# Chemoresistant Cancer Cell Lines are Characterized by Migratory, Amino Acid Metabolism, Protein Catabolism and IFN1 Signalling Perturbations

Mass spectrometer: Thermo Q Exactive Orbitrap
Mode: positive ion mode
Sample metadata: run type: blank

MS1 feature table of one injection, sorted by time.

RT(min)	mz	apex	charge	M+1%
8.50	412.7827	1.1e6	-	-
8.50	139.0502	5.9e5	-	-
8.50	343.3050	4.4e5	-	-
8.52	145.0078	6.8e5	-	-
8.52	505.7115	4.9e5	-	-
8.52	212.0332	3.3e5	-	-
8.56	144.1022	3.2e5	-	-
8.58	149.0232	9.1e5	-	-
8.58	249.1847	7.1e5	-	-
8.58	508.7062	4.8e5	-	-
8.58	147.0041	4.4e5	-	-
8.59	421.0545	5.0e5	-	-
8.59	113.0709	4.4e5	-	-
8.59	129.9583	2.7e5	-	-
8.64	114.0915	4.8e5	-	-
8.65	175.1190	6.6e5	-	-
8.65	146.1653	5.8e5	-	-
8.65	100.1121	5.2e5	-	-
8.65	231.1340	3.9e5	-	-
8.67	277.2294	7.8e5	-	-
8.67	86.0964	5.2e5	-	-
8.68	462.8507	6.9e5	-	-
8.68	333.8114	6.0e5	-	-
8.68	314.2804	5.6e5	-	-
8.68	240.7939	5.0e5	-	-
8.68	331.7555	4.7e5	-	-
8.68	103.9505	4.3e5	-	-
8.68	419.0563	4.2e5	-	-
8.68	142.0861	3.6e5	-	-
8.70	326.8286	4.5e5	-	-
8.71	145.0076	7.3e5	-	-
8.71	130.0497	5.0e5	-	-
8.71	418.7768	3.5e5	-	-
8.73	221.0345	5.4e5	-	-
8.73	503.7146	5.2e5	-	-
8.74	343.3066	4.8e5	-	-
8.76	144.9543	4.8e5	-	-
8.76	194.8940	3.1e5	-	-
8.77	104.1070	4.3e5	-	-
8.77	100.1117	3.8e5	-	-
8.79	236.0727	5.9e5	-	-
8.82	144.9277	4.3e5	-	-
8.82	235.9520	3.7e5	-	-
8.82	193.0950	3.5e5	-	-
8.82	113.0710	3.5e5	-	-
8.83	166.0861	3.8e5	-	-
8.85	150.1125	9.2e5	-	-
8.85	233.8905	8.3e5	-	-
8.85	146.9320	8.0e5	-	-
8.85	413.2884	6.7e5	-	-
8.85	130.0862	6.2e5	-	-
8.85	158.1653	4.5e5	-	-
8.88	355.2225	8.4e5	-	-
8.88	160.9166	4.2e5	-	-
8.90	146.9629	1.2e6	-	-
8.90	213.1235	4.3e5	-	-
8.91	217.1071	6.0e5	-	-
8.91	329.8438	4.4e5	-	-
8.93	395.2149	9.1e5	-	-
8.94	419.0561	4.6e5	-	-
8.96	146.0813	6.7e5	-	-
8.96	151.0967	5.3e5	-	-
8.96	88.0757	5.1e5	-	-
8.96	326.8230	4.4e5	-	-
8.96	145.0109	3.8e5	-	-
8.97	146.9578	1.1e6	-	-
8.97	209.1651	6.3e5	-	-
8.97	130.0498	4.1e5	-	-
8.97	145.9940	3.9e5	-	-
8.99	595.6392	4.9e5	-	-
9.00	86.0964	5.1e5	-	-
9.00	193.1426	4.2e5	-	-
9.00	133.1051	4.0e5	-	-
9.05	212.1162	7.1e5	-	-
9.05	226.9124	3.8e5	-	-
9.08	160.0967	7.8e5	-	-
9.08	139.0180	5.3e5	-	-
9.08	106.9571	4.7e5	-	-
9.09	147.0037	8.5e5	-	-
9.09	331.7556	5.0e5	-	-
9.09	144.9275	4.4e5	-	-
9.11	142.0862	1.0e6	-	-
9.12	125.9536	5.9e5	-	-
9.12	227.1874	5.4e5	-	-
9.12	90.0550	3.6e5	-	-
9.14	100.1121	5.5e5	-	-
9.14	97.9914	4.0e5	-	-
9.14	505.7125	3.8e5	-	-
9.14	133.9596	3.5e5	-	-
9.15	145.0077	9.9e5	-	-
9.17	133.1050	4.1e5	-	-
9.18	146.9643	6.0e5	-	-
9.18	104.1071	5.1e5	-	-
9.18	103.9506	4.3e5	-	-
9.18	129.9581	3.6e5	-	-
9.20	419.7726	4.8e5	-	-
9.21	212.0741	7.0e5	-	-
9.21	233.8905	6.7e5	-	-
9.21	242.7923	6.0e5	-	-
9.21	260.2224	5.1e5	-	-
9.21	178.0860	4.5e5	-	-
9.21	231.1336	4.2e5	-	-
9.23	370.7528	5.9e5	-	-
9.24	418.2910	8.3e5	-	-
9.26	235.8883	7.1e5	-	-
9.26	92.0582	4.4e5	-	-
9.26	139.0180	3.4e5	-	-
9.28	326.8231	6.0e5	-	-
9.29	215.0940	6.0e5	-	-
9.31	242.7921	6.5e5	-	-
9.32	147.0274	7.1e5	-	-
9.32	272.2330	6.3e5	-	-
9.32	233.9593	4.8e5	-	-
9.32	287.8148	3.9e5	-	-
9.32	85.0639	3.5e5	-	-
9.34	147.0025	1.2e6	-	-
9.34	472.3771	7.5e5	-	-
9.34	142.0862	6.3e5	-	-
9.34	351.7516	6.2e5	-	-
9.34	236.0727	5.6e5	-	-
9.34	419.0566	4.8e5	-	-
9.35	130.0862	5.5e5	-	-
9.35	100.1121	4.6e5	-	-
9.35	113.0709	4.3e5	-	-
9.35	120.9821	4.3e5	-	-
9.35	193.8912	3.3e5	-	-
9.37	146.9961	1.2e6	-	-
9.37	139.0502	6.0e5	-	-
9.37	227.1874	5.5e5	-	-
9.37	90.0550	4.6e5	-	-
9.41	213.1232	5.6e5	-	-
9.44	250.1186	4.0e5	-	-
9.46	171.1490	6.4e5	-	-
9.49	146.9319	5.6e5	-	-
9.49	231.1338	5.1e5	-	-
9.49	104.1070	4.2e5	-	-
9.50	144.9635	1.1e6	-	-
9.50	289.0970	5.9e5	-	-
9.50	88.0757	4.0e5	-	-
9.50	106.9571	3.7e5	-	-
9.52	151.0968	5.8e5	-	-
9.53	222.1121	4.5e5	-	-
9.56	90.0914	5.7e5	-	-
9.56	212.0328	5.0e5	-	-
9.56	232.1906	4.9e5	-	-
9.56	166.0859	4.6e5	-	-
9.56	314.0009	3.1e5	-	-
9.58	146.9997	8.3e5	-	-
9.59	144.9169	4.4e5	-	-
9.59	133.9598	4.4e5	-	-
9.61	239.1388	6.2e5	-	-
9.62	212.1161	6.7e5	-	-
9.62	215.0938	5.4e5	-	-
9.62	128.0821	4.0e5	-	-
9.64	419.0566	4.0e5	-	-
9.66	146.9338	7.1e5	-	-
9.66	333.8110	6.2e5	-	-
9.66	97.9914	4.1e5	-	-
9.66	239.1274	3.9e5	-	-
9.67	147.0266	7.3e5	-	-
9.69	100.1121	5.7e5	-	-
9.69	133.1051	4.7e5	-	-
9.70	146.9591	8.1e5	-	-
9.70	225.1313	6.8e5	-	-
9.70	147.0041	6.7e5	-	-
9.70	151.0967	4.6e5	-	-
9.70	86.0964	4.0e5	-	-
9.72	340.2168	5.8e5	-	-
9.78	212.0741	8.4e5	-	-
9.78	129.9582	3.1e5	-	-
9.79	224.9143	5.2e5	-	-
9.81	114.0915	3.7e5	-	-
9.82	175.1192	5.2e5	-	-
9.82	331.7554	5.0e5	-	-
9.82	226.9129	4.8e5	-	-
9.84	145.0082	8.5e5	-	-
9.84	227.1874	5.8e5	-	-
9.85	277.2293	4.8e5	-	-
9.85	239.1276	4.5e5	-	-
9.87	462.3504	5.8e5	-	-
9.87	472.3776	5.1e5	-	-
9.87	166.0860	4.3e5	-	-
9.88	194.8940	3.7e5	-	-
9.90	97.9913	4.8e5	-	-
9.90	105.9574	4.1e5	-	-
9.90	388.2529	3.7e5	-	-
9.91	147.0033	8.9e5	-	-
9.91	233.8758	7.0e5	-	-
9.94	120.9822	4.6e5	-	-
9.94	130.1545	4.2e5	-	-
9.96	418.2909	5.1e5	-	-
9.97	289.0971	5.0e5	-	-
9.99	222.1122	5.3e5	-	-
10.01	209.1650	6.1e5	-	-
10.04	146.9641	8.7e5	-	-
10.04	212.1286	7.2e5	-	-
10.04	235.9522	5.8e5	-	-
10.04	233.8695	5.8e5	-	-
10.04	130.0861	5.8e5	-	-
10.04	241.1545	3.2e5	-	-
10.05	233.9539	7.4e5	-	-
10.05	175.1191	5.6e5	-	-
10.07	139.0179	8.4e5	-	-
10.08	249.1847	8.8e5	-	-
10.08	277.1990	4.2e5	-	-
10.10	158.1652	6.4e5	-	-
10.11	86.0964	5.7e5	-	-
10.11	591.6457	4.3e5	-	-
10.11	113.1070	3.9e5	-	-
10.13	146.9610	8.0e5	-	-
10.16	146.9962	1.2e6	-	-
10.16	351.7519	5.5e5	-	-
10.16	111.0441	2.5e5	-	-
10.17	194.0845	1.1e6	-	-
10.17	233.9392	8.9e5	-	-
10.17	277.2294	8.3e5	-	-
10.17	120.9822	4.1e5	-	-
10.17	113.0709	3.3e5	-	-
10.19	166.9802	9.7e5	-	-
10.20	150.1124	5.8e5	-	-
10.20	190.1076	4.0e5	-	-
10.20	194.8941	3.5e5	-	-
10.22	370.7527	4.9e5	-	-
10.25	300.2040	8.9e5	-	-
10.25	217.0333	8.6e5	-	-
10.25	212.0740	8.1e5	-	-
10.25	348.7727	5.2e5	-	-
10.25	419.0565	5.2e5	-	-
10.25	470.4042	5.1e5	-	-
10.25	209.9147	4.9e5	-	-
10.25	212.0324	4.1e5	-	-
10.25	240.7938	3.5e5	-	-
10.26	133.1051	3.5e5	-	-
10.28	419.7721	3.5e5	-	-
10.29	145.9939	4.1e5	-	-
10.31	326.8231	4.2e5	-	-
10.32	146.0812	8.0e5	-	-
10.34	236.0729	5.3e5	-	-
10.35	413.2886	7.1e5	-	-
10.35	144.1033	5.3e5	-	-
10.35	226.9126	3.9e5	-	-
10.35	395.2151	3.8e5	-	-
10.35	224.9142	3.7e5	-	-
10.37	235.6887	1.0e6	-	-
10.37	130.0497	7.8e5	-	-
10.37	462.3503	6.9e5	-	-
10.37	213.1231	6.1e5	-	-
10.37	166.0859	4.1e5	-	-
10.38	128.0706	9.5e5	-	-
10.38	424.7423	6.5e5	-	-
10.38	151.0967	4.6e5	-	-
10.40	235.8883	6.8e5	-	-
10.40	340.2168	6.6e5	-	-
10.42	422.7438	5.8e5	-	-
10.42	188.1757	4.2e5	-	-
10.42	113.0707	3.5e5	-	-
10.43	212.0740	8.4e5	-	-
10.43	221.0346	7.5e5	-	-
10.43	212.1226	6.7e5	-	-
10.43	418.2903	6.5e5	-	-
10.43	289.0971	5.6e5	-	-
10.43	343.3051	4.5e5	-	-
10.45	235.9450	5.2e5	-	-
10.46	114.0915	4.9e5	-	-
10.48	600.4047	6.9e5	-	-
10.49	239.1388	5.5e5	-	-
10.49	133.9596	4.2e5	-	-
10.49	103.9505	3.8e5	-	-
10.51	144.9553	4.0e5	-	-
10.51	239.1060	3.3e5	-	-
10.52	212.0326	4.5e5	-	-
10.54	235.8726	5.7e5	-	-
10.54	212.1346	5.1e5	-	-
10.55	146.9318	6.0e5	-	-
10.55	217.1071	4.6e5	-	-
10.57	221.0346	7.3e5	-	-
10.57	90.0549	4.6e5	-	-
10.57	250.1185	3.7e5	-	-
10.58	147.0035	9.9e5	-	-
10.58	103.9513	4.3e5	-	-
10.60	145.8686	6.1e5	-	-
10.60	233.8752	5.7e5	-	-
10.60	235.9592	4.4e5	-	-
10.61	212.0604	7.4e5	-	-
10.61	100.1120	5.4e5	-	-
10.61	103.9606	3.4e5	-	-
10.63	231.1336	7.5e5	-	-
10.63	277.2295	7.0e5	-	-
10.63	242.7920	5.2e5	-	-
10.64	326.8232	4.1e5	-	-
10.67	351.7522	4.7e5	-	-
10.69	119.0896	1.0e6	-	-
10.69	114.0915	6.3e5	-	-
10.69	395.2153	4.8e5	-	-
10.70	340.2168	6.6e5	-	-
10.70	223.0959	4.2e5	-	-
10.70	209.9148	4.0e5	-	-
10.70	160.0964	3.5e5	-	-
10.70	113.0709	2.9e5	-	-
10.72	130.0861	4.4e5	-	-
10.72	370.7529	4.1e5	-	-
10.73	97.9914	5.3e5	-	-
10.73	212.0328	4.1e5	-	-
10.75	129.9582	3.0e5	-	-
10.76	232.1905	5.7e5	-	-
10.76	147.0290	4.8e5	-	-
10.76	498.4015	4.2e5	-	-
10.76	160.9165	4.1e5	-	-
10.80	92.0584	4.1e5	-	-
10.81	233.9538	4.9e5	-	-
10.83	147.0762	8.2e5	-	-
10.86	235.0803	9.1e5	-	-
10.86	335.8089	5.8e5	-	-
10.86	419.7728	3.9e5	-	-
10.86	212.0155	3.6e5	-	-
10.87	272.2333	6.2e5	-	-
10.87	211.9130	5.0e5	-	-
10.87	240.7941	3.0e5	-	-
10.89	123.9548	8.4e5	-	-
10.89	160.9166	4.0e5	-	-
10.89	190.1077	3.7e5	-	-
10.89	142.0859	3.4e5	-	-
10.89	423.1831	2.9e5	-	-
10.90	146.9353	5.6e5	-	-
10.90	103.9505	3.8e5	-	-
10.90	129.9579	3.4e5	-	-
10.92	144.9276	5.0e5	-	-
10.93	332.1217	5.5e5	-	-
10.93	212.0327	4.3e5	-	-
10.93	126.1028	4.2e5	-	-
10.95	222.1121	4.9e5	-	-
10.95	370.7527	3.8e5	-	-
10.95	194.8941	3.5e5	-	-
10.96	114.0915	4.3e5	-	-
10.98	147.0267	6.9e5	-	-
10.98	422.7440	6.6e5	-	-
10.98	106.9569	2.8e5	-	-
10.99	195.1220	9.1e5	-	-
10.99	289.0965	4.2e5	-	-
11.02	145.0087	6.9e5	-	-
11.02	146.9566	6.8e5	-	-
11.02	212.0328	4.5e5	-	-
11.02	162.9129	3.2e5	-	-
11.05	445.1652	1.2e6	-	-
11.05	217.0334	6.7e5	-	-
11.05	348.7735	5.8e5	-	-
11.05	147.0295	5.0e5	-	-
11.07	146.9960	9.4e5	-	-
11.07	120.9821	6.0e5	-	-
11.07	146.9738	5.6e5	-	-
11.07	212.0782	5.2e5	-	-
11.08	145.0304	1.1e6	-	-
11.08	212.8970	1.1e6	-	-
11.08	333.8111	7.6e5	-	-
11.08	212.1225	6.8e5	-	-
11.08	472.3769	6.5e5	-	-
11.08	331.8132	3.9e5	-	-
11.12	227.1873	5.8e5	-	-
11.12	105.9574	3.6e5	-	-
11.13	279.1589	5.6e5	-	-
11.13	232.1905	5.3e5	-	-
11.15	178.0860	6.1e5	-	-
11.16	166.0860	5.3e5	-	-
11.16	158.1540	4.6e5	-	-
11.18	139.0502	9.1e5	-	-
11.18	144.9277	4.3e5	-	-
11.18	130.0861	3.9e5	-	-
11.18	133.0647	3.4e5	-	-
11.19	233.9391	7.5e5	-	-
11.19	209.9147	4.9e5	-	-
11.19	113.0708	4.7e5	-	-
11.19	130.0497	4.6e5	-	-
11.19	289.0972	3.4e5	-	-
11.21	239.1388	6.1e5	-	-
11.21	171.1489	5.5e5	-	-
11.21	206.1391	3.9e5	-	-
11.21	133.1050	3.8e5	-	-
11.22	120.0654	1.0e6	-	-
11.24	331.7555	5.7e5	-	-
11.27	147.0025	1.1e6	-	-
11.27	138.0547	6.8e5	-	-
11.27	332.1218	5.1e5	-	-
11.27	212.0172	3.5e5	-	-
11.27	331.8130	3.2e5	-	-
11.28	462.3499	6.7e5	-	-
11.30	144.9583	1.1e6	-	-
11.31	211.9129	4.9e5	-	-
11.33	100.1120	5.9e5	-	-
11.33	133.0647	5.2e5	-	-
11.34	150.1124	4.7e5	-	-
11.37	418.2912	4.8e5	-	-
11.37	212.1763	3.9e5	-	-
11.37	168.9459	3.3e5	-	-
11.39	114.0914	6.3e5	-	-
11.39	144.9272	3.8e5	-	-
11.40	340.2168	6.4e5	-	-
11.40	242.7919	5.0e5	-	-
11.40	151.0967	4.8e5	-	-
11.42	235.8883	5.4e5	-	-
11.43	215.0941	8.4e5	-	-
